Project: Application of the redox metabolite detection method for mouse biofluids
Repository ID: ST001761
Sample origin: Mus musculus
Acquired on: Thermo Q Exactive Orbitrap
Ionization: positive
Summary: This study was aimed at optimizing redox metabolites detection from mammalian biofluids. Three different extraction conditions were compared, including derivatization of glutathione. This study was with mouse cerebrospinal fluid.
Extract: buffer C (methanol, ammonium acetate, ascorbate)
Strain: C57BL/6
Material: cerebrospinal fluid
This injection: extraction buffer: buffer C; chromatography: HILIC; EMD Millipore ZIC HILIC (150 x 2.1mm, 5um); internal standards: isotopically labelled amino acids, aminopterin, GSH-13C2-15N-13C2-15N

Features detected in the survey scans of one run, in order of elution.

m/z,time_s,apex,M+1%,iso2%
428.796,1226,4.7e4,-,-
202.917,1226,3.7e4,-,-
242.910,1226,2.9e4,-,-
144.924,1226,1.9e4,-,-
155.990,1226,1.7e4,-,-
304.862,1226,1.5e4,-,-
430.793,1226,1.5e4,-,-
196.938,1228,5.9e4,-,-
300.841,1228,4.9e4,-,-
268.863,1228,3.8e4,-,-
284.837,1228,3.2e4,-,-
308.856,1228,2.5e4,-,-
200.201,1228,2.2e4,-,-
195.138,1228,2.0e4,-,-
450.803,1228,2.0e4,-,-
243.980,1228,1.9e4,-,-
528.741,1228,1.6e4,-,-
222.112,1228,1.3e4,-,-
88.112,1228,1.2e4,-,-
238.891,1229,3.1e4,-,-
366.821,1229,2.9e4,-,-
202.892,1229,2.9e4,-,-
376.837,1229,1.8e4,-,-
98.984,1231,3.1e4,-,-
197.117,1231,1.5e4,-,-
390.801,1231,1.3e4,-,-
108.081,1231,1.3e4,-,-
154.050,1231,1.2e4,-,-
406.775,1231,1.2e4,-,-
332.161,1232,5.4e4,-,-
316.814,1232,2.5e4,-,-
422.778,1232,2.0e4,-,-
356.889,1232,2.0e4,-,-
144.043,1232,2.0e4,-,-
324.830,1232,2.0e4,-,-
300.811,1232,1.9e4,-,-
107.085,1232,1.8e4,-,-
152.924,1232,1.7e4,-,-
404.777,1234,3.1e4,-,-
444.769,1234,2.8e4,-,-
382.795,1234,2.2e4,-,-
126.091,1234,2.0e4,-,-
234.134,1234,2.0e4,-,-
161.905,1234,1.7e4,-,-
251.164,1234,1.5e4,-,-
178.873,1235,6.4e4,-,-
340.833,1235,3.7e4,-,-
194.154,1235,1.4e4,-,-
234.869,1237,7.5e4,-,-
216.868,1237,6.1e4,-,-
338.805,1237,3.7e4,-,-
212.912,1237,3.2e4,-,-
356.807,1237,2.6e4,-,-
250.843,1237,1.8e4,-,-
476.794,1237,1.6e4,-,-
96.928,1237,1.6e4,-,-
166.097,1237,1.5e4,-,-
535.264,1237,1.5e4,-,-
221.138,1237,1.4e4,-,-
234.923,1238,6.4e4,-,-
194.877,1238,3.4e4,-,-
172.919,1238,2.6e4,-,-
420.798,1238,1.8e4,-,-
212.941,1238,1.6e4,-,-
316.869,1240,2.7e4,-,-
354.826,1240,2.6e4,-,-
406.851,1240,1.5e4,-,-
394.845,1241,4.4e4,-,-
328.873,1241,3.1e4,-,-
454.812,1241,2.3e4,-,-
140.118,1241,1.8e4,-,-
155.047,1241,1.7e4,-,-
144.925,1241,1.6e4,-,-
227.200,1241,1.5e4,-,-
218.891,1243,1.9e4,-,-
150.128,1243,1.6e4,-,-
165.127,1243,1.4e4,-,-
238.180,1243,1.3e4,-,-
268.901,1244,1.6e4,-,-
153.102,1244,1.5e4,-,-
154.123,1246,1.4e4,-,-
434.829,1246,1.3e4,-,-
139.018,1247,5.3e4,-,-
124.112,1247,1.8e4,-,-
430.823,1247,1.3e4,-,-
153.066,1249,1.7e4,-,-
178.903,1250,5.2e4,-,-
187.096,1250,1.5e4,-,-
219.929,1250,1.5e4,-,-
142.006,1253,1.7e4,-,-
